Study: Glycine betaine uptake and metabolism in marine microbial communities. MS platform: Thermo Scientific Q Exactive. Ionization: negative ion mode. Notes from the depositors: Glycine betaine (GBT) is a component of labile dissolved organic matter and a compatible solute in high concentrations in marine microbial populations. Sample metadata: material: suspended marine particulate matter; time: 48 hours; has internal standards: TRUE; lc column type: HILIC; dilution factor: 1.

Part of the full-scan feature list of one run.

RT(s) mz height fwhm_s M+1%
405 209.9685 1.6e5 27 -
405 175.0618 1.0e5 7 -
405 61.0040 2.1e5 13 -
407 228.9316 1.3e5 7 -
408 194.9052 1.6e5 26 -
408 188.9386 1.4e5 9 -
408 311.1689 1.3e5 8 -
409 92.0242 4.9e5 4 -
409 159.0667 2.7e5 9 -
409 110.0348 2.6e5 12 -
409 173.0824 2.2e5 6 -
409 96.0555 2.0e5 10 -
410 164.0345 1.9e5 43 -
412 61.0014 6.3e5 15 -
412 60.8695 5.9e5 8 -
412 114.9350 5.3e5 6 -
415 117.9276 1.2e5 22 -
416 114.9351 4.7e5 8 -
416 74.9926 1.5e5 12 -
418 150.0663 2.3e5 25 -
418 87.0075 1.2e5 10 -
418 228.8971 9.1e4 8 -
420 91.0290 6.3e5 8 -
420 134.0349 2.7e5 23 -
420 130.0400 7.1e5 6 -
420 145.0510 6.7e5 8 -
420 120.0556 5.7e5 14 -
420 171.0667 5.6e5 7 -
420 157.0511 5.2e5 7 -
420 121.0508 4.6e5 14 -
420 133.0509 3.5e5 17 -
420 163.0617 3.3e5 3 -
420 147.0666 3.2e5 9 -
420 63.9994 1.7e5 28 -
421 61.0059 2.2e5 6 -
422 227.9002 2.1e5 27 -
424 60.9567 3.9e5 28 -
424 66.0085 2.1e5 7 -
424 129.0910 1.8e5 35 -
424 218.8956 1.2e5 10 -
425 114.0185 1.4e5 37 -
425 176.8490 1.4e5 9 -
426 118.0399 3.4e5 5 -
426 61.0269 3.3e5 16 -
426 222.7645 3.2e5 42 -
426 60.9788 2.5e5 7 -
427 224.7624 3.1e5 15 -
427 131.0352 2.8e5 5 -
427 181.8415 2.2e5 43 -
427 175.0618 1.8e5 11 -
428 392.8195 3.5e5 29 -
428 367.6476 2.0e5 9 -
428 95.0239 1.9e5 36 -
428 210.0590 1.9e5 41 -
428 92.0494 1.6e5 29 -
429 114.9351 4.5e5 29 -
429 390.8215 2.7e5 10 -
429 220.7665 1.7e5 26 -
430 368.6480 1.8e5 17 -
430 178.8473 1.4e5 11 -
432 394.8169 1.1e5 7 -
433 160.8421 4.7e5 30 -
433 227.8974 2.3e5 52 -
434 162.8401 2.9e5 22 -
435 102.0548 1.3e5 22 -
436 266.7344 3.3e5 23 -
436 221.8954 2.4e5 36 -
436 107.0239 1.6e5 7 -
436 227.2015 1.5e5 8 -
436 223.8934 1.4e5 18 -
437 100.0029 1.2e5 4 -
438 299.6852 4.4e5 52 -
438 80.9216 2.7e5 14 -
438 227.8993 2.2e5 21 -
438 171.8470 1.2e5 19 -
438 128.0342 3.4e5 25 -
438 179.8435 2.4e5 35 -
438 208.0610 1.1e5 6 -
439 264.7366 8.4e5 18 -
439 61.0271 3.2e5 23 -
439 158.8441 2.6e5 27 -
439 370.6467 1.5e5 18 -
439 219.8975 1.3e5 9 -
439 365.6495 1.2e5 12 -
440 167.8507 3.1e5 11 -
440 260.7408 2.2e5 26 -
441 180.8263 6.5e5 47 -
441 96.9105 2.5e5 5 -
441 110.0348 2.4e5 11 -
441 163.0616 2.1e5 20 -
442 262.7385 7.0e5 24 -
442 78.9121 2.4e5 7 -
443 61.0020 6.3e5 6 -
443 61.0049 2.2e5 29 -
443 157.0511 2.0e5 10 -
443 133.0509 1.7e5 5 -
443 146.0713 9.5e4 6 -
444 145.0510 4.3e5 7 -
444 134.0350 3.4e5 5 -
444 150.0663 2.3e5 8 -
444 124.0505 1.9e5 20 -
444 107.0240 1.7e5 7 -
444 74.0234 1.4e5 8 -
445 307.6776 2.2e5 55 -
445 366.6478 2.0e5 18 -
445 139.0155 2.0e5 21 -
446 184.8223 6.3e5 47 -
447 218.8957 2.1e5 25 -
447 364.6484 1.8e5 32 -
447 370.6469 1.4e5 8 -
447 367.6478 1.4e5 16 -
449 302.6825 6.5e5 46 -
449 60.8695 6.4e5 6 -
449 96.0079 1.2e5 5 -
451 308.6762 3.2e5 50 -
451 235.9113 1.4e5 9 -
452 305.6793 8.7e5 56 -
452 176.8490 2.0e5 7 -
452 115.0390 1.7e5 21 -
452 169.8488 3.0e5 64 -
452 300.6846 2.8e5 39 -
453 114.0185 1.4e5 33 -
454 61.0170 5.5e5 4 -
454 60.9774 2.0e5 9 -
455 304.6803 9.3e5 49 -
455 306.6781 6.7e5 46 -
455 81.0445 2.5e5 11 -
455 110.0348 1.6e5 6 -
455 122.0348 1.4e5 15 -
456 356.8757 2.0e5 17 -
456 358.8736 1.5e5 23 -
457 91.0290 6.7e5 6 -
457 92.0242 5.5e5 7 -
457 82.0286 4.7e5 7 -
457 136.0506 4.1e5 6 -
457 111.0552 4.0e5 6 -
457 123.0553 3.8e5 7 -
457 107.0432 3.6e5 7 -
457 148.0507 3.4e5 5 -
457 138.0662 3.0e5 6 -
457 121.0508 2.8e5 8 -
457 99.0188 2.2e5 7 -
457 72.0079 1.6e5 46 -
458 61.0104 1.9e5 22 -
458 171.8469 9.9e4 16 -
459 227.8961 2.3e5 36 -
459 96.9762 1.8e5 7 -
460 114.9351 4.3e5 35 -
460 303.8868 2.1e5 10 -
462 60.9566 3.7e5 52 -
463 171.0667 3.4e5 9 -
463 105.0446 2.5e5 7 -
463 129.0910 1.4e5 53 -
463 189.0773 1.3e5 5 -
464 61.0166 6.1e5 17 -
465 115.0390 1.1e5 4 -
465 157.0115 1.0e5 6 -
468 89.0231 1.1e5 19 -
469 61.0032 3.1e5 11 -
469 61.0062 2.6e5 54 -
471 90.9701 3.0e5 44 -
471 102.0549 1.3e5 11 -
472 61.0269 3.3e5 13 -
472 92.0494 1.7e5 19 -
472 157.0510 1.2e5 6 -
473 60.8695 7.0e5 7 -
473 61.0358 3.7e5 93 -
473 118.0399 1.8e5 5 -
474 100.9844 2.6e5 27 -
474 210.0589 1.7e5 38 -
475 72.0078 1.8e5 9 -
475 96.9686 1.2e5 5 -
476 109.0396 8.7e5 11 -
476 122.0844 7.9e5 16 -
476 81.0445 2.5e5 12 -
476 150.0663 1.8e5 19 -
476 87.0188 1.2e5 22 -
476 96.9762 1.0e5 15 -
476 173.0820 1.0e5 6 -
477 107.0351 8.7e5 15 -
477 91.0290 4.7e5 15 -
477 159.0666 1.5e5 5 -
477 147.0666 9.8e4 6 -
478 164.0344 2.8e5 43 -
479 151.0617 2.5e5 21 -
480 165.0185 2.4e5 43 -
480 121.0284 2.8e5 52 -
481 131.0833 2.1e5 17 -
481 186.0779 1.7e5 12 -
481 139.0155 1.6e5 21 -
481 178.0714 1.1e5 14 -
483 60.8694 6.6e5 11 -
483 74.9926 2.8e5 66 -
483 130.0399 2.0e5 13 -
483 87.0076 1.4e5 35 -
483 107.0239 1.3e5 8 -
484 61.0359 3.0e5 17 -
484 215.1284 1.2e5 12 -
484 72.9919 1.0e5 6 -
484 228.0696 7.1e4 8 -
485 123.9009 4.0e5 16 -
485 95.9789 1.8e5 60 -
485 214.7827 1.7e5 10 -
485 100.0029 1.2e5 9 -
485 92.0494 1.1e5 11 -
485 141.0004 9.8e4 8 -
486 346.8716 2.9e5 11 -
486 107.0432 1.8e5 18 -
487 61.0268 3.2e5 18 -
487 348.8696 2.1e5 12 -
487 215.7811 2.0e5 8 -
487 125.8988 1.4e5 14 -
488 60.9667 8.3e5 12 -
488 60.8695 6.2e5 16 -
488 120.0555 3.4e5 8 -
488 157.0511 3.0e5 8 -
488 133.0509 2.3e5 10 -
488 65.0133 2.1e5 18 -
488 60.9739 1.9e5 32 -
488 138.8742 1.8e5 13 -
488 99.0188 1.8e5 47 -
488 95.0239 1.7e5 11 -
488 110.0348 1.4e5 4 -
489 145.0509 4.1e5 6 -
489 211.7857 1.8e5 9 -
489 72.0079 1.5e5 21 -
489 159.0665 9.6e4 8 -
490 213.7834 2.6e5 9 -
490 114.0185 1.9e5 31 -
490 112.9845 1.0e5 7 -
492 136.8765 1.7e5 12 -
492 216.7800 1.4e5 8 -
493 132.8992 2.1e5 38 -
493 227.8925 2.0e5 34 -
494 61.0271 2.8e5 26 -
494 182.8609 8.2e4 12 -
495 167.8359 7.8e5 25 -
495 172.8293 5.3e5 20 -
496 61.0014 9.0e5 5 -
496 168.8354 6.9e5 20 -
496 193.0501 1.1e5 19 -
498 145.0510 8.2e5 4 -
498 121.0508 4.3e5 5 -
498 157.0510 3.5e5 6 -
498 105.0446 3.5e5 5 -
498 150.0664 2.6e5 5 -
498 61.0058 1.7e5 23 -
498 173.8279 1.2e5 23 -
499 171.8306 4.5e5 25 -
499 174.8279 2.3e5 21 -
499 199.1698 1.7e5 40 -
499 61.0100 1.6e5 31 -
499 156.9110 1.4e5 17 -
500 208.9342 4.5e5 14 -
500 114.9351 2.9e5 13 -
500 227.8968 1.7e5 23 -
500 208.0611 1.6e5 24 -
500 162.8416 1.4e5 29 -
500 164.8384 1.3e5 21 -
500 184.9266 1.2e5 11 -
500 187.0970 9.4e4 9 -
501 135.8937 3.0e5 43 -
501 137.8908 1.4e5 37 -
502 151.0252 7.4e5 43 -
502 74.9607 1.8e5 15 -
502 176.8253 1.2e5 14 -
502 128.9981 1.2e5 12 -
503 157.9074 8.1e5 20 -
503 182.9294 2.5e5 18 -
503 188.0922 1.9e5 32 -
503 174.8602 1.3e5 48 -
503 96.9590 1.3e5 15 -
504 65.0133 5.5e5 6 -
504 92.0242 5.0e5 5 -
504 136.0506 3.8e5 4 -
504 134.0349 3.6e5 18 -
504 133.0509 3.5e5 4 -
504 186.0778 3.0e5 12 -
504 68.0130 2.9e5 18 -
504 148.0507 2.7e5 11 -
504 159.9046 2.1e5 15 -
504 124.0505 2.0e5 15 -
504 110.0347 1.9e5 10 -
504 95.0239 1.9e5 17 -
504 65.9972 1.8e5 9 -
504 198.0780 1.7e5 8 -
504 268.8011 1.5e5 15 -
504 284.2679 1.3e5 18 -
504 115.0389 1.2e5 26 -
504 89.0232 1.2e5 17 -
504 149.0458 9.7e4 7 -
504 156.9967 8.9e4 7 -
505 212.9477 1.5e5 13 -
506 61.0174 6.6e5 14 -
506 60.8695 6.2e5 11 -
507 270.7981 1.3e5 22 -
507 131.0352 4.5e5 4 -
507 130.0400 4.0e5 10 -
507 171.0668 3.7e5 10 -
507 105.0446 3.2e5 10 -
507 189.0773 2.1e5 7 -
507 107.0239 1.9e5 18 -
507 179.8595 1.0e5 19 -
508 134.8825 2.7e5 40 -
509 107.0433 3.2e5 11 -
509 162.0665 1.1e5 10 -
510 210.8419 1.0e5 21 -
510 111.0188 8.5e4 9 -
510 262.7838 7.5e4 7 -
511 152.8827 1.6e5 20 -
512 246.0571 3.6e5 71 -
512 150.8857 1.4e5 20 -
512 182.8559 8.4e4 44 -
513 108.9362 1.1e5 6 -
513 176.8582 9.4e4 16 -
514 134.8640 5.7e5 83 -
514 256.0594 9.4e4 16 -
516 186.0779 2.6e5 5 -
516 144.0557 1.7e5 14 -
516 198.0780 1.5e5 15 -
517 61.0358 2.4e5 21 -
517 74.9607 1.4e5 31 -
517 286.9120 1.3e5 28 -
518 180.8589 2.1e5 58 -
518 257.9391 2.1e5 9 -
519 145.0509 6.5e5 7 -
519 92.0242 4.6e5 4 -
519 65.0133 4.3e5 6 -
519 163.0616 3.5e5 7 -
519 131.0353 3.3e5 9 -
519 133.0509 3.1e5 14 -
519 157.0510 3.0e5 13 -
519 122.0348 2.6e5 6 -
519 81.0445 2.3e5 7 -
519 147.0667 2.2e5 7 -
519 110.0348 2.0e5 6 -
519 95.0239 1.6e5 20 -
519 125.0345 1.4e5 30 -
519 227.8955 1.3e5 15 -
519 180.0520 9.9e4 10 -
520 60.9570 1.6e5 11 -
520 169.0974 1.0e5 10 -
520 96.0079 8.1e4 8 -
521 132.8668 9.1e5 60 -
521 178.8581 1.6e5 30 -
521 117.0182 7.7e4 21 -
522 61.0041 1.4e5 17 -
523 60.9838 6.0e5 7 -
523 96.9209 2.5e5 73 -
523 186.0181 2.3e5 14 -
523 136.0120 1.7e5 13 -
524 61.0011 6.8e5 8 -
524 189.0155 4.5e5 13 -
524 210.9312 1.7e5 31 -
524 133.0145 1.3e5 12 -
524 348.8699 6.3e4 12 -
525 60.9796 1.4e5 27 -
525 201.1127 1.4e5 11 -
525 188.0152 7.9e4 6 -
525 177.8592 1.5e5 18 -
527 171.0667 3.0e5 15 -
527 118.0399 3.0e5 6 -
527 136.8619 2.6e5 80 -
527 159.0666 2.3e5 6 -
527 191.0126 1.5e5 12 -
527 111.0188 9.6e4 14 -
527 232.9245 8.5e4 28 -
527 173.0818 7.7e4 6 -
527 248.0533 1.5e5 75 -
527 156.0423 1.2e5 8 -
527 101.0232 8.5e4 12 -
529 60.9830 7.1e5 12 -
530 111.0552 8.0e4 18 -
530 199.1699 6.3e4 8 -
530 114.9191 5.9e4 10 -
531 156.9968 1.3e5 31 -
533 169.0974 5.7e4 4 -
534 89.0232 9.2e4 26 -
534 97.0395 5.8e4 13 -
534 348.8695 5.0e4 9 -
535 66.0085 1.1e5 7 -
535 96.9592 9.5e4 6 -
535 213.0725 7.8e4 5 -
536 61.0273 1.2e5 8 -
536 208.0609 5.9e4 9 -
537 60.9833 6.8e5 6 -
538 291.0669 9.2e4 13 -
538 182.8609 6.9e4 30 -
539 140.9747 1.2e5 14 -
539 96.0080 5.3e4 9 -
540 289.0696 2.4e5 14 -
540 199.1698 7.8e4 22 -
541 346.8718 7.9e4 8 -
542 60.9666 5.7e5 15 -
542 189.0773 9.7e4 11 -
542 161.0456 7.0e4 28 -
543 96.9764 1.0e5 25 -
543 198.0780 8.9e4 33 -
543 172.0066 5.3e4 11 -
544 60.9828 4.6e5 5 -
